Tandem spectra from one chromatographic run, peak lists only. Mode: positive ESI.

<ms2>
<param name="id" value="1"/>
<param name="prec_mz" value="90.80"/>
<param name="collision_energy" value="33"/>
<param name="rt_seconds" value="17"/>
<mz_array>90.84 61.80 72.99 73.93 72.08 62.93</mz_array>
<intensity_array>100 7 7 2 2 1</intensity_array>
</ms2>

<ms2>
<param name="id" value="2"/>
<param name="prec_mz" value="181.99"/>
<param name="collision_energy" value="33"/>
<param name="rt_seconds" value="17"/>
<mz_array>133.99 132.98 135.07 163.93 163.01 136.08 162.04 160.91 164.97</mz_array>
<intensity_array>100 51 41 22 5 5 3 2 2</intensity_array>
</ms2>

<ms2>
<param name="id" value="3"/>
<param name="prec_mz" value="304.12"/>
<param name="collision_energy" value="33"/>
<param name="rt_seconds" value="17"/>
<mz_array>286.97 286.31 199.13 111.09</mz_array>
<intensity_array>100 30 24 2</intensity_array>
</ms2>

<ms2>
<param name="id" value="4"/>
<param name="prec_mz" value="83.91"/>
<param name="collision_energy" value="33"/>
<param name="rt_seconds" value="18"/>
<mz_array>83.79 57.06</mz_array>
<intensity_array>100 1</intensity_array>
</ms2>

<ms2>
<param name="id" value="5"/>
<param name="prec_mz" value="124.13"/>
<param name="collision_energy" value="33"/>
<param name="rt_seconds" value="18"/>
<mz_array>106.95 123.90 67.94 105.88 56.85 95.06</mz_array>
<intensity_array>100 68 9 4 3 2</intensity_array>
</ms2>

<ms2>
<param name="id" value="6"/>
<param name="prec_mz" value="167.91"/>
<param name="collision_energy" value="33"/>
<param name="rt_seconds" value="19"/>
<mz_array>149.87 151.03 148.89 120.99 140.03 139.05 121.96 134.88 167.88 123.05</mz_array>
<intensity_array>100 60 36 28 22 14 11 10 6 6</intensity_array>
</ms2>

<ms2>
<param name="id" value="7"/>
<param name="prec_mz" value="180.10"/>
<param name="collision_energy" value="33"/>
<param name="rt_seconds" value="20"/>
<mz_array>163.07 134.01 133.04 135.08 161.93 160.99 132.06 151.02 123.09 179.92</mz_array>
<intensity_array>100 99 82 23 20 15 9 7 4 4</intensity_array>
</ms2>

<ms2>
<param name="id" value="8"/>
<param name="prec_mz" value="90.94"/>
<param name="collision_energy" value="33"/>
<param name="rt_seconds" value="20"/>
<mz_array>90.95 72.93 61.63</mz_array>
<intensity_array>100 10 4</intensity_array>
</ms2>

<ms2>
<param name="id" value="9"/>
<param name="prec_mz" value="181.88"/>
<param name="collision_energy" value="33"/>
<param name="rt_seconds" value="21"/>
<mz_array>134.00 133.03 134.94 163.94 163.06 136.08 161.89</mz_array>
<intensity_array>100 45 37 15 5 5 3</intensity_array>
</ms2>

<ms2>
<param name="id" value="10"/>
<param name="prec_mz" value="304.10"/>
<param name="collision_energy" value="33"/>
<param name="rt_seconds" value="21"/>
<mz_array>286.85 199.09 286.22 285.36</mz_array>
<intensity_array>100 20 13 3</intensity_array>
</ms2>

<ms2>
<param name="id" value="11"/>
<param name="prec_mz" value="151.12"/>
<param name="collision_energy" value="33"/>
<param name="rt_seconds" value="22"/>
<mz_array>122.93 131.83 132.91 150.92 124.00 122.08 107.07 88.93 108.99 104.96</mz_array>
<intensity_array>100 49 42 33 16 14 6 5 5 3</intensity_array>
</ms2>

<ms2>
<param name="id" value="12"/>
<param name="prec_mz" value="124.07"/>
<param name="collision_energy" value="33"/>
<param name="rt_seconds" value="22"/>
<mz_array>106.94 123.84 67.83 106.13 94.93</mz_array>
<intensity_array>100 55 8 5 3</intensity_array>
</ms2>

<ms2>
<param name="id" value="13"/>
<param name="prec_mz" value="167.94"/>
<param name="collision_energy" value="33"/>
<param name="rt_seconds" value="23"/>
<mz_array>149.93 151.09 120.97 148.97 139.97 122.05 139.04 122.97 167.92 134.83</mz_array>
<intensity_array>100 52 28 25 21 15 10 6 5 4</intensity_array>
</ms2>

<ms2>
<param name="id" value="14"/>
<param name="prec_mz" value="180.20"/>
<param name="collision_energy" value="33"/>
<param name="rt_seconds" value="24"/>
<mz_array>133.99 162.98 132.92 135.07 161.91 160.81 132.09 151.05 146.84 123.00</mz_array>
<intensity_array>100 71 70 23 15 9 6 4 3 2</intensity_array>
</ms2>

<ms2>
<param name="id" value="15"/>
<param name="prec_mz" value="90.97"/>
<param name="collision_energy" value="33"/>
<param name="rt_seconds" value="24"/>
<mz_array>90.84 72.86 61.95 73.86</mz_array>
<intensity_array>100 11 4 3</intensity_array>
</ms2>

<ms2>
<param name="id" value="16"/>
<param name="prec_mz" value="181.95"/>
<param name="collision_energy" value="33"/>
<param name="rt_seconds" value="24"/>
<mz_array>134.07 133.05 135.06 163.97 163.20 136.09 162.02 165.07</mz_array>
<intensity_array>100 51 40 19 8 6 3 3</intensity_array>
</ms2>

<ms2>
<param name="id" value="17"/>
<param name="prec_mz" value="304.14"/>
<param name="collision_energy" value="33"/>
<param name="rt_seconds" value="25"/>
<mz_array>286.94 199.15 286.13 110.94</mz_array>
<intensity_array>100 17 15 2</intensity_array>
</ms2>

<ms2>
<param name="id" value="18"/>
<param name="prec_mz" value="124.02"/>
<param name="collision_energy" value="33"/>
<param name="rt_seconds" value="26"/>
<mz_array>106.86 123.96 67.99 94.99</mz_array>
<intensity_array>100 58 6 2</intensity_array>
</ms2>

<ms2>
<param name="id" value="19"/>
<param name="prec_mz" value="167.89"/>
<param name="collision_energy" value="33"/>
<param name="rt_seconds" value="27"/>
<mz_array>149.92 150.94 120.91 148.96 122.05 140.01 138.88 122.92 134.93 167.96</mz_array>
<intensity_array>100 41 30 30 16 15 11 9 6 4</intensity_array>
</ms2>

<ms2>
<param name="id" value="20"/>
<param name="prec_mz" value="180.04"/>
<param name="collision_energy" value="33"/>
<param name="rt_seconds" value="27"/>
<mz_array>162.97 133.99 132.94 134.91 161.95 160.88 132.01 151.02 146.98 180.16</mz_array>
<intensity_array>100 81 77 26 23 16 13 9 5 4</intensity_array>
</ms2>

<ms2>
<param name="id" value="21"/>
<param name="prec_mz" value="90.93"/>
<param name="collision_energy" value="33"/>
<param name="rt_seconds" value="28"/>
<mz_array>90.84 72.96 61.94 74.06</mz_array>
<intensity_array>100 13 3 3</intensity_array>
</ms2>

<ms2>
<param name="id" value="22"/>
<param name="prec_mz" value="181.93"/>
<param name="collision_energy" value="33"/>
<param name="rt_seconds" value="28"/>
<mz_array>134.03 133.00 134.99 163.80 162.93 136.04 165.06 162.02 160.86</mz_array>
<intensity_array>100 49 39 21 4 4 3 3 2</intensity_array>
</ms2>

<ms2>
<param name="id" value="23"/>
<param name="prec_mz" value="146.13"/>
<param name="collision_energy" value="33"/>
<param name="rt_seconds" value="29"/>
<mz_array>129.02 71.85 74.87 112.06 146.10 126.84 57.90 127.95</mz_array>
<intensity_array>100 46 24 14 4 4 3 2</intensity_array>
</ms2>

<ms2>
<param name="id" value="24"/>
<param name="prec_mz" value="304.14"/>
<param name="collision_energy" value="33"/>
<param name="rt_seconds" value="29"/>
<mz_array>286.83 199.00 286.19 285.08</mz_array>
<intensity_array>100 20 13 2</intensity_array>
</ms2>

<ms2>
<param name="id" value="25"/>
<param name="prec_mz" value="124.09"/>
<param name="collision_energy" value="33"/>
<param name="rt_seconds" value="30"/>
<mz_array>106.85 124.00 67.89 106.21 94.94 78.82</mz_array>
<intensity_array>100 59 8 8 3 3</intensity_array>
</ms2>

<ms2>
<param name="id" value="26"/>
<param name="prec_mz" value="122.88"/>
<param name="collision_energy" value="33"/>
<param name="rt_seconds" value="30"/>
<mz_array>104.86 122.95</mz_array>
<intensity_array>100 34</intensity_array>
</ms2>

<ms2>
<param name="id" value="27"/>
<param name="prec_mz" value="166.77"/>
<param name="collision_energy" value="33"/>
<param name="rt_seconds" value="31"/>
<mz_array>148.81 134.81 120.91 166.91 139.09</mz_array>
<intensity_array>100 11 8 6 3</intensity_array>
</ms2>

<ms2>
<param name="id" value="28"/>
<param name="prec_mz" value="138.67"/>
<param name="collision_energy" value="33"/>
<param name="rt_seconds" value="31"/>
<mz_array>120.90 138.99 92.72 129.57 119.82 109.96 110.99 68.82 94.71 100.86</mz_array>
<intensity_array>100 79 64 58 47 21 18 16 16 7</intensity_array>
</ms2>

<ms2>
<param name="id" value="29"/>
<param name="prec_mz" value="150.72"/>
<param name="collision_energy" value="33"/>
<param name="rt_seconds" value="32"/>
<mz_array>132.84 151.04 131.91 123.08</mz_array>
<intensity_array>100 9 7 6</intensity_array>
</ms2>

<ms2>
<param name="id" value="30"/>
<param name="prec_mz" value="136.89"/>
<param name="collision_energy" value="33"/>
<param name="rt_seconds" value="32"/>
<mz_array>136.90 118.04 92.91 118.94 108.98 88.80 95.00 89.90 108.01 103.80</mz_array>
<intensity_array>100 86 39 16 15 14 7 7 7 6</intensity_array>
</ms2>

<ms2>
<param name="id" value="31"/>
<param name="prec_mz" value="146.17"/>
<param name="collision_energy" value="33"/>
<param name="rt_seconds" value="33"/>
<mz_array>129.04 71.84 74.94 111.96 114.94 146.04 57.86</mz_array>
<intensity_array>100 48 27 14 5 5 3</intensity_array>
</ms2>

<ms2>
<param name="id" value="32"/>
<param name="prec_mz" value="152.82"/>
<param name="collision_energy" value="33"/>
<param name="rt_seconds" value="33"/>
<mz_array>133.89 134.89 123.94 152.89</mz_array>
<intensity_array>100 42 6 6</intensity_array>
</ms2>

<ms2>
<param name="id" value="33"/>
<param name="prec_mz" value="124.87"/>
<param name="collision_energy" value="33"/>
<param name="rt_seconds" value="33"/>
<mz_array>106.86 124.96 96.86 106.04 92.83 80.84 113.99 84.76 114.80 99.08</mz_array>
<intensity_array>100 55 17 11 7 5 4 4 4 3</intensity_array>
</ms2>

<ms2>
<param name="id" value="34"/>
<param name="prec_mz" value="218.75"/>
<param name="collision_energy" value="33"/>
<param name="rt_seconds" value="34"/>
<mz_array>200.87 218.80</mz_array>
<intensity_array>100 51</intensity_array>
</ms2>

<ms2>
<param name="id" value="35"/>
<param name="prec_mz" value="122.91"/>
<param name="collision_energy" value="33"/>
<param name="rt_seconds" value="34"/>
<mz_array>104.77 122.93</mz_array>
<intensity_array>100 3</intensity_array>
</ms2>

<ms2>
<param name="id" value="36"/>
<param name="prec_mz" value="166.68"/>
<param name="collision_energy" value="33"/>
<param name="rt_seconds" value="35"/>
<mz_array>148.77 134.91 166.85 120.93 139.08 122.98 152.72</mz_array>
<intensity_array>100 27 8 7 7 4 3</intensity_array>
</ms2>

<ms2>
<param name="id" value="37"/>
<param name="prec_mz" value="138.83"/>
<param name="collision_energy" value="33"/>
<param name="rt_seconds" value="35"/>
<mz_array>92.87 120.87 139.00 119.84 129.29 110.58 108.74 94.96 68.88 97.00</mz_array>
<intensity_array>100 90 57 25 17 15 11 10 9 7</intensity_array>
</ms2>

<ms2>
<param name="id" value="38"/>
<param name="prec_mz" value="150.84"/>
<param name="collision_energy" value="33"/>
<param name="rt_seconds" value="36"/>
<mz_array>132.84 150.86</mz_array>
<intensity_array>100 8</intensity_array>
</ms2>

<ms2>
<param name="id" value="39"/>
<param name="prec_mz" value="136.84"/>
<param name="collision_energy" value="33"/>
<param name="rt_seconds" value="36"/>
<mz_array>136.93 117.94 118.80 92.86 109.02 89.92 107.84 88.83 94.96 90.93</mz_array>
<intensity_array>100 51 47 24 17 8 8 6 5 4</intensity_array>
</ms2>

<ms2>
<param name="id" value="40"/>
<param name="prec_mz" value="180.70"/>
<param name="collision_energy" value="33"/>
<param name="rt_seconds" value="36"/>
<mz_array>134.07 133.04 162.02 162.93 134.99 147.88 148.89 161.32 153.00 165.77</mz_array>
<intensity_array>100 72 44 40 38 29 15 5 4 4</intensity_array>
</ms2>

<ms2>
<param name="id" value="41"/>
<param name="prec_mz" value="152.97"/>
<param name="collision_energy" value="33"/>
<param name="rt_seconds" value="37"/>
<mz_array>134.90 133.81 152.84 123.64 106.80 120.82</mz_array>
<intensity_array>100 49 8 3 3 2</intensity_array>
</ms2>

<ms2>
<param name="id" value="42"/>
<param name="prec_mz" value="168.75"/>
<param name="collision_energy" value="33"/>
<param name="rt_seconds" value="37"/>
<mz_array>122.81 140.94</mz_array>
<intensity_array>100 3</intensity_array>
</ms2>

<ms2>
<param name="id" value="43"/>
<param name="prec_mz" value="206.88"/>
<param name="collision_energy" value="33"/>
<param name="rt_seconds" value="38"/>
<mz_array>122.81</mz_array>
<intensity_array>100</intensity_array>
</ms2>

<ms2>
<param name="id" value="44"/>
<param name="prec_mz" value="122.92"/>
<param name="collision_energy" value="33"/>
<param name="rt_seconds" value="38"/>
<mz_array>122.86</mz_array>
<intensity_array>100</intensity_array>
</ms2>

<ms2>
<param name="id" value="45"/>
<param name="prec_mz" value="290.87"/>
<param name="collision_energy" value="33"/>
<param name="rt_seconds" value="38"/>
<mz_array>206.83</mz_array>
<intensity_array>100</intensity_array>
</ms2>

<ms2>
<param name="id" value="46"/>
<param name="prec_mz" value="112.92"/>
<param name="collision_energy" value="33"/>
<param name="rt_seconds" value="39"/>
<mz_array>112.76 104.07 84.11 82.07 95.13</mz_array>
<intensity_array>100 1 1 1 1</intensity_array>
</ms2>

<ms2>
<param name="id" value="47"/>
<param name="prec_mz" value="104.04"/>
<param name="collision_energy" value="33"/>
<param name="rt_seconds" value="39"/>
<mz_array>104.02</mz_array>
<intensity_array>100</intensity_array>
</ms2>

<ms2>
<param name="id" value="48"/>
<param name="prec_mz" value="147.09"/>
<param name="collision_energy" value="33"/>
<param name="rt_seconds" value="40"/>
<mz_array>129.92</mz_array>
<intensity_array>100</intensity_array>
</ms2>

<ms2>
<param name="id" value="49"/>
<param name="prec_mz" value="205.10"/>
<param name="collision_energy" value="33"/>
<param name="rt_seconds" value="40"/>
<mz_array>187.07 170.08 186.20 168.98 188.07</mz_array>
<intensity_array>100 46 14 8 3</intensity_array>
</ms2>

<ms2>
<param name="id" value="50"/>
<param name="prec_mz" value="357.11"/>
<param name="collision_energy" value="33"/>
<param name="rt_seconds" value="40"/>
<mz_array>339.16 338.32 169.86 340.25</mz_array>
<intensity_array>100 18 7 3</intensity_array>
</ms2>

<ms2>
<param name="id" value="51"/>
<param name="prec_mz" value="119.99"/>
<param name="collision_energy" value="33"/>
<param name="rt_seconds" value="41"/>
<mz_array>102.05 73.93 119.95</mz_array>
<intensity_array>100 86 56</intensity_array>
</ms2>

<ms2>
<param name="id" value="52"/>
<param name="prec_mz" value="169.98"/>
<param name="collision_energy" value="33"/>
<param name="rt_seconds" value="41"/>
<mz_array>152.01 77.77 73.95 151.02 140.93 122.87 152.97 134.01 101.92 55.90</mz_array>
<intensity_array>100 88 31 16 13 11 7 6 4 4</intensity_array>
</ms2>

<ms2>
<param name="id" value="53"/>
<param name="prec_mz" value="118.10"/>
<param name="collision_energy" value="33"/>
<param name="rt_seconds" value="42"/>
<mz_array>117.98 100.00</mz_array>
<intensity_array>100 2</intensity_array>
</ms2>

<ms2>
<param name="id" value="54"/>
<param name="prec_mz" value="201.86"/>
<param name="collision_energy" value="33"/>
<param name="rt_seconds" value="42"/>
<mz_array>183.07 183.99 169.12 185.04 173.19 174.23 156.14 169.96 182.44 145.19</mz_array>
<intensity_array>100 69 39 39 27 19 16 12 12 11</intensity_array>
</ms2>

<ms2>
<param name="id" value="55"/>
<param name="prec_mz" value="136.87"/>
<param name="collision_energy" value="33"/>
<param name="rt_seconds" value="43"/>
<mz_array>118.93 90.94 108.72 137.02 93.00</mz_array>
<intensity_array>100 38 18 8 2</intensity_array>
</ms2>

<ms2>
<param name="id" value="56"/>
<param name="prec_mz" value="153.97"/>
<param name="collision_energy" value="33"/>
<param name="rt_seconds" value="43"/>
<mz_array>136.86 136.05 135.06 117.08 106.96 109.00</mz_array>
<intensity_array>100 13 9 2 2 2</intensity_array>
</ms2>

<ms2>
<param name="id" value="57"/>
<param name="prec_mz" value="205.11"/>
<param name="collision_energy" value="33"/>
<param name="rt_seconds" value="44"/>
<mz_array>187.02 170.17 186.01 169.50 188.03 168.42</mz_array>
<intensity_array>100 26 16 11 5 2</intensity_array>
</ms2>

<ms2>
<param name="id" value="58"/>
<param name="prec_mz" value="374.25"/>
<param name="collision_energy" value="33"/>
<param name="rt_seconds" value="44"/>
<mz_array>339.09 338.14 170.10 357.13 356.21</mz_array>
<intensity_array>100 37 9 6 3</intensity_array>
</ms2>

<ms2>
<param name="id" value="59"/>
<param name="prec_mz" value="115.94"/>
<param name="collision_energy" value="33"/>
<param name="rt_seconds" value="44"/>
<mz_array>115.91 69.80 96.91</mz_array>
<intensity_array>100 37 1</intensity_array>
</ms2>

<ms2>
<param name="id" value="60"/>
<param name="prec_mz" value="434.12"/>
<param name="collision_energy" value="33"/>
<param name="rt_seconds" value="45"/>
<mz_array>416.92 254.92 416.20</mz_array>
<intensity_array>100 54 15</intensity_array>
</ms2>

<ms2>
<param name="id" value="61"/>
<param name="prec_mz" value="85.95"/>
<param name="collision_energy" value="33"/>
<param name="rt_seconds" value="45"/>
<mz_array>85.92</mz_array>
<intensity_array>100</intensity_array>
</ms2>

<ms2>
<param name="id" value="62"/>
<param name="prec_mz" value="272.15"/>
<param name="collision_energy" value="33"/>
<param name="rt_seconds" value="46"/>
<mz_array>254.98</mz_array>
<intensity_array>100</intensity_array>
</ms2>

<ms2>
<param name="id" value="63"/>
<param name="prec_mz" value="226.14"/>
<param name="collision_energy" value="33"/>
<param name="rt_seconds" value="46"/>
<mz_array>123.99 102.85 125.01</mz_array>
<intensity_array>100 22 6</intensity_array>
</ms2>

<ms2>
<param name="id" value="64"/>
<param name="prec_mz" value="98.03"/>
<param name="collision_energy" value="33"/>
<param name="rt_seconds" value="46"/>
<mz_array>97.97</mz_array>
<intensity_array>100</intensity_array>
</ms2>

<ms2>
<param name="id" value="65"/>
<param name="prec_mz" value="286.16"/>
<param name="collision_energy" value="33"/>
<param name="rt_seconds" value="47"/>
<mz_array>123.87 251.18 268.96</mz_array>
<intensity_array>100 8 4</intensity_array>
</ms2>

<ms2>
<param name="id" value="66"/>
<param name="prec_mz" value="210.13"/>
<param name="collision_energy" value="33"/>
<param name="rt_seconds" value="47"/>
<mz_array>193.04</mz_array>
<intensity_array>100</intensity_array>
</ms2>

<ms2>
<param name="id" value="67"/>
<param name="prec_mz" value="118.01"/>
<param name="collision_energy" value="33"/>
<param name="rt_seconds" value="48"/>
<mz_array>100.95 117.94 99.96</mz_array>
<intensity_array>100 67 22</intensity_array>
</ms2>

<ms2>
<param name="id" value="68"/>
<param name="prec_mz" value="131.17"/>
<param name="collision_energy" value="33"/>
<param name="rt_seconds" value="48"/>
<mz_array>113.95 131.02</mz_array>
<intensity_array>100 15</intensity_array>
</ms2>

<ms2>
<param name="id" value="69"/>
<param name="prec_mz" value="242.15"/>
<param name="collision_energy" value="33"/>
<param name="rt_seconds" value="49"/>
<mz_array>223.90 224.84 188.95 207.02 206.25</mz_array>
<intensity_array>100 34 16 14 5</intensity_array>
</ms2>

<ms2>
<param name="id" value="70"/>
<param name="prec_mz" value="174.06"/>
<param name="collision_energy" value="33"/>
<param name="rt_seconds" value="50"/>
<mz_array>127.90 83.94 129.01 111.92 174.07 157.07 69.84 156.04</mz_array>
<intensity_array>100 22 18 15 6 6 5 3</intensity_array>
</ms2>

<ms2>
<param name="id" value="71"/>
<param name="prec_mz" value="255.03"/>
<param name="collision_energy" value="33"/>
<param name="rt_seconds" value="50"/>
<mz_array>122.94</mz_array>
<intensity_array>100</intensity_array>
</ms2>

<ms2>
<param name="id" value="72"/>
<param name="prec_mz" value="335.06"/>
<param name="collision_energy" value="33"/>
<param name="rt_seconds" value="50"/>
<mz_array>122.93</mz_array>
<intensity_array>100</intensity_array>
</ms2>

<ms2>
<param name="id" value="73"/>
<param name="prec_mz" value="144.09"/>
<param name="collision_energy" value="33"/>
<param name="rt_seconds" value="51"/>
<mz_array>83.92 144.02 124.91 84.98</mz_array>
<intensity_array>100 35 3 3</intensity_array>
</ms2>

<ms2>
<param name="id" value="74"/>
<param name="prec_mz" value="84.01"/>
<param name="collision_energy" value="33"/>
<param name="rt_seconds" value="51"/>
<mz_array>83.83</mz_array>
<intensity_array>100</intensity_array>
</ms2>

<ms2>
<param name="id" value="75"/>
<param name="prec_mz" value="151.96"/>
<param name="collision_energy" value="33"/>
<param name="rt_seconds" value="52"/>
<mz_array>134.83 123.02 133.03 124.09 152.05</mz_array>
<intensity_array>100 30 5 4 3</intensity_array>
</ms2>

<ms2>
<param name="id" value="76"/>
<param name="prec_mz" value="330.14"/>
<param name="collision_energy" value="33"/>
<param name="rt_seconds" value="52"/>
<mz_array>295.00 258.93 294.39 277.00 240.98 313.11 312.40 162.86 217.02</mz_array>
<intensity_array>100 47 17 10 7 5 5 4 3</intensity_array>
</ms2>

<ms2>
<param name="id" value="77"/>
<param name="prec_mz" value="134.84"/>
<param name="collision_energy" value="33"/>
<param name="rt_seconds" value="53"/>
<mz_array>88.95 135.04 106.90 117.00 106.29 115.93</mz_array>
<intensity_array>100 30 28 13 9 7</intensity_array>
</ms2>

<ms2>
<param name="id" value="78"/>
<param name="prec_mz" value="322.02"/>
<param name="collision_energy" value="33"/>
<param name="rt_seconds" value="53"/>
<mz_array>277.98</mz_array>
<intensity_array>100</intensity_array>
</ms2>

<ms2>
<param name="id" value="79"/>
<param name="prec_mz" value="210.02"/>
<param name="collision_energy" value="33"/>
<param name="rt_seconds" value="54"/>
<mz_array>193.00 192.27 136.01 174.95 191.33 135.30 134.14</mz_array>
<intensity_array>100 18 7 4 2 2 2</intensity_array>
</ms2>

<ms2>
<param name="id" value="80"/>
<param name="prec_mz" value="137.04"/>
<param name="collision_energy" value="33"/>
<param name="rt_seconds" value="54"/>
<mz_array>136.00 136.95</mz_array>
<intensity_array>100 9</intensity_array>
</ms2>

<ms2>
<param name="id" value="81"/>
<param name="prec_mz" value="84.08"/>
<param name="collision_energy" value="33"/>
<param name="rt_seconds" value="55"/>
<mz_array>83.81</mz_array>
<intensity_array>100</intensity_array>
</ms2>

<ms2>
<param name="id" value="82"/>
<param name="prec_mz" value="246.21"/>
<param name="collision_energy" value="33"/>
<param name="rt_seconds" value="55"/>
<mz_array>215.21 189.12 203.13 172.05 216.20 83.91 184.17 190.22 229.15 227.97</mz_array>
<intensity_array>100 56 33 18 16 15 11 10 7 7</intensity_array>
</ms2>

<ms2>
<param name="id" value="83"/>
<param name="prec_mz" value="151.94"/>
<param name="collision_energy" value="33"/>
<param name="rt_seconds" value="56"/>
<mz_array>151.96 134.88 122.98 134.18 109.91 135.96 124.06 108.94 132.99 106.96</mz_array>
<intensity_array>100 33 11 4 3 3 3 2 2 1</intensity_array>
</ms2>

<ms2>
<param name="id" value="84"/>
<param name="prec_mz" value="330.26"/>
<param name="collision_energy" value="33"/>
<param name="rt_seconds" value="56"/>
<mz_array>294.85 259.00 313.08 312.39 277.10 135.95 197.98 163.03 241.28 258.40</mz_array>
<intensity_array>100 19 11 5 5 4 3 3 3 2</intensity_array>
</ms2>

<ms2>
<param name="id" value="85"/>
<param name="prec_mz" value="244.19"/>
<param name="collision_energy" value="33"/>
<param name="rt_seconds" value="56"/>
<mz_array>83.90 215.18 216.19 111.90 85.01 81.98</mz_array>
<intensity_array>100 47 5 5 3 2</intensity_array>
</ms2>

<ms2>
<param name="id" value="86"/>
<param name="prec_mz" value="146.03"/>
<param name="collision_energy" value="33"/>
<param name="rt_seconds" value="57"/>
<mz_array>146.00 127.91 87.02 103.78 128.87 85.96 127.08 59.89</mz_array>
<intensity_array>100 60 43 35 29 12 6 6</intensity_array>
</ms2>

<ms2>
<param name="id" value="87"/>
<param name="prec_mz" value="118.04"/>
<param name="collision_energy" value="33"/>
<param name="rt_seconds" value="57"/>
<mz_array>71.90 117.91</mz_array>
<intensity_array>100 27</intensity_array>
</ms2>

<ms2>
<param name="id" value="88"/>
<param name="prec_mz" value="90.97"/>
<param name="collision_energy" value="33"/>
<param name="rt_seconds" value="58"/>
<mz_array>90.81 72.93 61.96</mz_array>
<intensity_array>100 7 2</intensity_array>
</ms2>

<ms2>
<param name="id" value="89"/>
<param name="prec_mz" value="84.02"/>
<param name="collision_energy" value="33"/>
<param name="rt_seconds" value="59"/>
<mz_array>83.87</mz_array>
<intensity_array>100</intensity_array>
</ms2>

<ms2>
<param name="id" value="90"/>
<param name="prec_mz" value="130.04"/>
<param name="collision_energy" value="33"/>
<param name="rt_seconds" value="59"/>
<mz_array>130.07 84.93 112.02 110.90 83.96 66.99</mz_array>
<intensity_array>100 13 7 2 1 1</intensity_array>
</ms2>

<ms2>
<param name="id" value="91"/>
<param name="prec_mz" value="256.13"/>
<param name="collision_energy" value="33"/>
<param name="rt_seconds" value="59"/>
<mz_array>123.93</mz_array>
<intensity_array>100</intensity_array>
</ms2>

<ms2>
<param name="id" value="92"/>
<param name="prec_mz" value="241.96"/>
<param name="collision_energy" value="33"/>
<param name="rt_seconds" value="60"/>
<mz_array>224.98</mz_array>
<intensity_array>100</intensity_array>
</ms2>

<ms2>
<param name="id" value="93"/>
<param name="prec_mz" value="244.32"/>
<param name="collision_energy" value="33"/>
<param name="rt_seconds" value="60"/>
<mz_array>83.92 215.18 199.21 227.10 226.06 216.21 143.99 85.00 225.39 81.99</mz_array>
<intensity_array>100 62 21 17 9 8 7 5 5 4</intensity_array>
</ms2>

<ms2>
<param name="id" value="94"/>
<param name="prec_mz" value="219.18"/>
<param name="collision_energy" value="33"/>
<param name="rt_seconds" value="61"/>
<mz_array>89.82 201.17 202.06 97.98 129.94 172.95 170.18 187.07 71.98 203.25</mz_array>
<intensity_array>100 99 86 79 19 14 13 12 10 9</intensity_array>
</ms2>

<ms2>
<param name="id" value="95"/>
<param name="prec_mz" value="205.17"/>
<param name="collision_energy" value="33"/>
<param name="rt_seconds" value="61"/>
<mz_array>187.13 186.07 170.07 169.20 188.04 149.03 173.93</mz_array>
<intensity_array>100 36 28 8 6 5 2</intensity_array>
</ms2>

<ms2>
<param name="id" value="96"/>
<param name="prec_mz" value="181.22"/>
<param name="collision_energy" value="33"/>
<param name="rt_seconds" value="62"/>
<mz_array>134.07 133.08 134.98 163.01 162.01 164.15 132.05 135.99 160.98</mz_array>
<intensity_array>100 57 28 19 6 5 4 3 3</intensity_array>
</ms2>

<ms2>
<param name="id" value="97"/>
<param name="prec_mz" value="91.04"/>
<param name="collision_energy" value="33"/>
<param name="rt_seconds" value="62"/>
<mz_array>90.92 72.98 73.78 72.35 61.90</mz_array>
<intensity_array>100 7 4 4 1</intensity_array>
</ms2>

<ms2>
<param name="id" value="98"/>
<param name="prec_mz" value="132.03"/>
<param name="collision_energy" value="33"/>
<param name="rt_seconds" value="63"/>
<mz_array>132.02 86.87 68.95 114.06 112.87</mz_array>
<intensity_array>100 5 4 4 1</intensity_array>
</ms2>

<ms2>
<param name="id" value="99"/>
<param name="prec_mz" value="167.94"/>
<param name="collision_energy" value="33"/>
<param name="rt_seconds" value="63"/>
<mz_array>149.88</mz_array>
<intensity_array>100</intensity_array>
</ms2>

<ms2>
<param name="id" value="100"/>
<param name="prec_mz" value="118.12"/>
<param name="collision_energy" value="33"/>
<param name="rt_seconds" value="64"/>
<mz_array>117.98 99.86 71.89 98.97 100.99 84.89 74.93</mz_array>
<intensity_array>100 51 21 3 3 1 1</intensity_array>
</ms2>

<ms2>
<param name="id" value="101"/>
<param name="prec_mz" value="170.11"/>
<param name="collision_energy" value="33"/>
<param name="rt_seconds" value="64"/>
<mz_array>123.95 152.86</mz_array>
<intensity_array>100 27</intensity_array>
</ms2>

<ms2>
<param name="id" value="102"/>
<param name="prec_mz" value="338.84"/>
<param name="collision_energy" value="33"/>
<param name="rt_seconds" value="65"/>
<mz_array>170.02 123.93 153.03</mz_array>
<intensity_array>100 7 6</intensity_array>
</ms2>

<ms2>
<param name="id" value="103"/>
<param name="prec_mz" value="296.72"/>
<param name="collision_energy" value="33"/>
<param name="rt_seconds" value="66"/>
<mz_array>279.17 149.15 281.32 277.98 260.96 280.54 265.11 170.03 264.12 233.65</mz_array>
<intensity_array>100 99 66 34 28 22 16 14 13 12</intensity_array>
</ms2>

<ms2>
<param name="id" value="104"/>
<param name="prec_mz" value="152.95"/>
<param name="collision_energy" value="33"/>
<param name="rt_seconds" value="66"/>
<mz_array>136.01 106.91</mz_array>
<intensity_array>100 28</intensity_array>
</ms2>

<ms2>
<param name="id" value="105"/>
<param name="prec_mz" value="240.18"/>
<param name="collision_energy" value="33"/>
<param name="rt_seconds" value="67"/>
<mz_array>197.14 211.06 198.15 223.13 212.11 133.12</mz_array>
<intensity_array>100 29 12 4 3 2</intensity_array>
</ms2>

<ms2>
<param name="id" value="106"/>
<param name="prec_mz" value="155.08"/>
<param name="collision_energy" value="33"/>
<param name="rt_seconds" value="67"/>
<mz_array>136.98 137.93 107.86 108.90 136.08 106.95</mz_array>
<intensity_array>100 81 30 25 11 9</intensity_array>
</ms2>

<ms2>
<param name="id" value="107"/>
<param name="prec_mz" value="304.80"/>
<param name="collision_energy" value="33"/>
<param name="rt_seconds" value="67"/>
<mz_array>153.01 135.93 106.94</mz_array>
<intensity_array>100 8 2</intensity_array>
</ms2>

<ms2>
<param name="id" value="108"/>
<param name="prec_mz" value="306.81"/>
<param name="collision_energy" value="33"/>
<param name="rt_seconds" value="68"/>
<mz_array>152.94 154.04 288.12 289.09 262.06 261.15 226.84 278.41 262.90</mz_array>
<intensity_array>100 75 17 15 4 2 2 2 2</intensity_array>
</ms2>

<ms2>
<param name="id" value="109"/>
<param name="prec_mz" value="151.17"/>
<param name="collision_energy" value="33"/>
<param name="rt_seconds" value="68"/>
<mz_array>132.97 103.94 133.95 123.00 135.06 151.03</mz_array>
<intensity_array>100 30 6 5 4 2</intensity_array>
</ms2>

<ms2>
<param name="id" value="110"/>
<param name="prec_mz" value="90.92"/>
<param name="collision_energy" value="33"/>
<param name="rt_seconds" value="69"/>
<mz_array>90.93 72.84 61.92</mz_array>
<intensity_array>100 7 4</intensity_array>
</ms2>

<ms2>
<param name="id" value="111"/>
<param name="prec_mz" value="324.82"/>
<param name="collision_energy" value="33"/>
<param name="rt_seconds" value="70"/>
<mz_array>163.10 278.04 307.15 296.03 306.42 279.13 305.59 253.46 280.26 293.24</mz_array>
<intensity_array>100 86 69 48 47 30 29 17 14 12</intensity_array>
</ms2>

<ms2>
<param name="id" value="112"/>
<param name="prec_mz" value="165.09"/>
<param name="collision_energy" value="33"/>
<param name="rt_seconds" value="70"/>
<mz_array>132.98 106.94 105.92 132.02 131.10 120.99 84.96 83.93 134.10 119.94</mz_array>
<intensity_array>100 43 20 14 11 9 5 5 4 3</intensity_array>
</ms2>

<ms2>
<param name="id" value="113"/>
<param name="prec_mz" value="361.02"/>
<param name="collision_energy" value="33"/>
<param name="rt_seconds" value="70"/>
<mz_array>163.13 324.76 342.22 344.00 343.18 199.05 315.12 162.09 212.95 316.20</mz_array>
<intensity_array>100 71 24 22 19 14 11 10 10 8</intensity_array>
</ms2>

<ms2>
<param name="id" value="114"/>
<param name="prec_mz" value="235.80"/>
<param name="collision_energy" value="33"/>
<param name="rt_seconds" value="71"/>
<mz_array>218.08 188.94 217.09 190.02 178.96 206.88 163.24 204.00 177.33 226.47</mz_array>
<intensity_array>100 78 76 48 42 32 28 24 19 19</intensity_array>
</ms2>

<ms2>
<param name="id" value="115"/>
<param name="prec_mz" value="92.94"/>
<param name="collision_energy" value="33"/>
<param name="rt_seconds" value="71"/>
<mz_array>92.99 82.87</mz_array>
<intensity_array>100 5</intensity_array>
</ms2>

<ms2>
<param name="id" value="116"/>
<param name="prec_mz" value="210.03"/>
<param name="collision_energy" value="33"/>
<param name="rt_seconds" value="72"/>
<mz_array>192.82 175.07</mz_array>
<intensity_array>100 6</intensity_array>
</ms2>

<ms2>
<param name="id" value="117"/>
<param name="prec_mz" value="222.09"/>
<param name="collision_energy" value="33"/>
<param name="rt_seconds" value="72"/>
<mz_array>186.82 204.23 169.05 112.87 204.96</mz_array>
<intensity_array>100 16 10 10 8</intensity_array>
</ms2>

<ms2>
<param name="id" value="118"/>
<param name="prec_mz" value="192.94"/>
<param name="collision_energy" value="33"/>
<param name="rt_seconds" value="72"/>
<mz_array>174.86 146.94</mz_array>
<intensity_array>100 7</intensity_array>
</ms2>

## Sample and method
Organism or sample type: Nicotiana tabacum
Strain: White Burley
Material: leaf
Method: LC-MS positive ion mode, Thermo LTQ
Project: M-CMV infected Nicotiana tabacum
Repository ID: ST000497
